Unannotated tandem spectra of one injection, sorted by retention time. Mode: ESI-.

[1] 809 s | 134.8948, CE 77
   Product m/z      Abundance
=============================
       134.895            100
        99.926             12

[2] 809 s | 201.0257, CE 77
   Product m/z      Abundance
=============================
        59.014            100
       201.025              6
        86.032              5
        48.957              5
        75.110              5

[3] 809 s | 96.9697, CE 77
   Product m/z      Abundance
=============================
        79.958            100
        78.959             40

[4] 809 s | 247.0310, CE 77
   Product m/z      Abundance
=============================
        77.011            100
       124.020             70
       197.077             31
       232.172             25
        64.953             24
       112.101             23
       211.047             22

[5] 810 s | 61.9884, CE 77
   Product m/z      Abundance
=============================
        61.988            100
        45.994              7

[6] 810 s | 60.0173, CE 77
   Product m/z      Abundance
=============================
        60.017            100

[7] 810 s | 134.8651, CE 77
   Product m/z      Abundance
=============================
       134.866            100
        99.926             53
        85.092              2

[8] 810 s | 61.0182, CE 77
   Product m/z      Abundance
=============================
        61.018            100

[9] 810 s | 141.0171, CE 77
   Product m/z      Abundance
=============================
        59.014            100

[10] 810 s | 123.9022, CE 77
   Product m/z      Abundance
=============================
       123.902            100
        42.243              3
        94.030              3
        73.539              3
        41.014              2
        40.727              2

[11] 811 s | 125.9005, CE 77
   Product m/z      Abundance
=============================
       125.900            100
        47.629              4
        42.512              4
        67.034              4

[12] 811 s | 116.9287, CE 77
   Product m/z      Abundance
=============================
       116.929            100
        99.926             27
        73.030              6
        50.035              1

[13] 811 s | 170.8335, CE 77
   Product m/z      Abundance
=============================
       170.834            100
        65.617             22
        40.444             21
       112.804             21

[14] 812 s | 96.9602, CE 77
   Product m/z      Abundance
=============================
        96.960            100
        79.958             24
        78.959             20
        76.970              1

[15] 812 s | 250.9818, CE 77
   Product m/z      Abundance
=============================
       188.988            100
        72.724             71
       106.377             69
       248.494             68
       126.640             65
        90.256             60
       131.720             60

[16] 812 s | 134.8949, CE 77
   Product m/z      Abundance
=============================
       134.895            100
        99.926             11

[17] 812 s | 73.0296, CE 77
   Product m/z      Abundance
=============================
        73.030            100
        60.962              6

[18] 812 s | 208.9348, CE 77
   Product m/z      Abundance
=============================
        94.271            100
       185.082             99
       124.216             94
       187.118             88
       130.602             86

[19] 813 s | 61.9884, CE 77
   Product m/z      Abundance
=============================
        61.988            100
        45.994              6

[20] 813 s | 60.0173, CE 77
   Product m/z      Abundance
=============================
        60.017            100

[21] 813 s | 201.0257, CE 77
   Product m/z      Abundance
=============================
        59.014            100
       157.036              9
       201.026              6
       185.789              4
        70.951              4

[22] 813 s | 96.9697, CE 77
   Product m/z      Abundance
=============================
        78.959            100
        79.958             93

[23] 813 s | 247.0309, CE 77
   Product m/z      Abundance
=============================
        77.011            100
       124.020             64
        56.091             30
       232.059             29
       143.270             28
        98.488             27
        85.777             26
       216.459             26
        85.169             26
        83.750             24

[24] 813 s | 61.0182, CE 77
   Product m/z      Abundance
=============================
        61.018            100

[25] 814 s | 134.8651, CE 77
   Product m/z      Abundance
=============================
       134.866            100
        99.926             29

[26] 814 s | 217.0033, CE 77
   Product m/z      Abundance
=============================
        59.014            100
        96.960             37
       174.993             29
        81.124              9

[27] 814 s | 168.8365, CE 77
   Product m/z      Abundance
=============================
       168.836            100
        40.810             73
       118.945             65
        70.968             65
        45.507             63
       109.362             60

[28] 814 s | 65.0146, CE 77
   Product m/z      Abundance
=============================
        65.015            100
        48.352              5

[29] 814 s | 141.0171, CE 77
   Product m/z      Abundance
=============================
        59.014            100

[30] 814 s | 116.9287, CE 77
   Product m/z      Abundance
=============================
       116.929            100
        99.926             34
        73.029              5
        65.010              1

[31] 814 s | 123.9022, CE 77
   Product m/z      Abundance
=============================
       123.902            100
        94.030              3
        52.425              2
        62.306              2
        55.640              2

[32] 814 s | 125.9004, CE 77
   Product m/z      Abundance
=============================
       125.900            100
        95.885              3
        80.115              3

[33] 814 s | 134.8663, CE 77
   Product m/z      Abundance
=============================
       134.866            100
        99.926             39
       122.048              2

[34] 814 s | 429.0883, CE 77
   Product m/z      Abundance
=============================
       304.063            100
       140.834             89
        80.150             88

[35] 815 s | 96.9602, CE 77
   Product m/z      Abundance
=============================
        96.960            100
        78.959             39
        79.958             27
        51.596              1
        42.094              1
        44.820              1

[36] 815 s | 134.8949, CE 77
   Product m/z      Abundance
=============================
       134.895            100
        99.926             12
       108.943              1
        41.955              1

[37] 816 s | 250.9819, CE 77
   Product m/z      Abundance
=============================
       196.996            100
       184.540             87
       105.972             87
       119.378             85
       186.118             85

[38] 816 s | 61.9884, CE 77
   Product m/z      Abundance
=============================
        61.988            100
        45.994              7

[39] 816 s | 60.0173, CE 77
   Product m/z      Abundance
=============================
        60.017            100

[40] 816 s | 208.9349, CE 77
   Product m/z      Abundance
=============================
       144.296            100
        97.593             94
       190.268             85
        50.554             83
       190.104             81
       155.816             79

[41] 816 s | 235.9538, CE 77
   Product m/z      Abundance
=============================
        59.014            100
       108.238             33
       221.776             33
       201.505             33
        53.301             28

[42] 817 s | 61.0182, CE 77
   Product m/z      Abundance
=============================
        61.018            100
        41.010              1

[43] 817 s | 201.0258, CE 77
   Product m/z      Abundance
=============================
        59.014            100
       177.917              5
       146.632              4
       160.404              4

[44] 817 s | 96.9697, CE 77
   Product m/z      Abundance
=============================
        78.959            100
        79.958             39
        96.970             34

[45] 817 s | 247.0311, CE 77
   Product m/z      Abundance
=============================
        77.011            100
       124.020             79
       182.805             54
       132.086             53
       195.075             49

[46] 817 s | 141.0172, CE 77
   Product m/z      Abundance
=============================
        59.014            100

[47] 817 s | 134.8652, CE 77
   Product m/z      Abundance
=============================
       134.866            100
        99.926             22
        55.119              2

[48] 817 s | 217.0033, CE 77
   Product m/z      Abundance
=============================
        59.014            100
       174.992             24
       127.969             10
        93.288             10
        83.125             10

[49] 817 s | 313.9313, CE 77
   Product m/z      Abundance
=============================
        61.989            100
       123.569             19

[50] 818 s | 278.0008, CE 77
   Product m/z      Abundance
=============================
       182.817            100
       144.534             98
       104.752             96
        65.731             88
        50.041             84

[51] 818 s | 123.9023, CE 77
   Product m/z      Abundance
=============================
       123.902            100
        55.056              3
        44.552              3
        68.979              3
        80.477              2
        99.435              2

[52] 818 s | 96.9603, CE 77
   Product m/z      Abundance
=============================
        96.960            100
        78.959             70
        79.957             20
        54.007              2
        74.974              2

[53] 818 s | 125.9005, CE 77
   Product m/z      Abundance
=============================
       125.900            100
        42.612              4
        67.532              4
        69.404              4
        43.588              4
        53.703              3
        52.618              3
        44.407              3

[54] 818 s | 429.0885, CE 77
   Product m/z      Abundance
=============================
       128.036            100
       143.046             48
       304.064             46
       122.132             44
       161.931             41
        63.967             38

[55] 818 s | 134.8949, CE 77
   Product m/z      Abundance
=============================
       134.895            100
        99.926             10
        41.695              1

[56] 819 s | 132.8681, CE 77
   Product m/z      Abundance
=============================
       132.868            100
       115.004             29
        71.014             15
        72.993              3
        71.010              3

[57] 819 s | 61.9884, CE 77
   Product m/z      Abundance
=============================
        61.988            100
        45.994              7

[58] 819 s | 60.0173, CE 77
   Product m/z      Abundance
=============================
        60.017            100

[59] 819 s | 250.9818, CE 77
   Product m/z      Abundance
=============================
        63.478            100
       127.899             99
       109.751             97
       180.289             89
        67.947             88
       122.840             82
       138.375             80

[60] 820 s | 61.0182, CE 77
   Product m/z      Abundance
=============================
        61.018            100

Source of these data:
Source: Escherichia coli
MS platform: Thermo Orbitrap Exploris 240
Preparation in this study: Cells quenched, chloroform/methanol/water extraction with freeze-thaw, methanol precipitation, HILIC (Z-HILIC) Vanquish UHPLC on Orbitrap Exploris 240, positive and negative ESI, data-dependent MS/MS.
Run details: strain: clinical isolate; material: bacterial cell pellet; time: 2 h; dose: 4x MIC
Title: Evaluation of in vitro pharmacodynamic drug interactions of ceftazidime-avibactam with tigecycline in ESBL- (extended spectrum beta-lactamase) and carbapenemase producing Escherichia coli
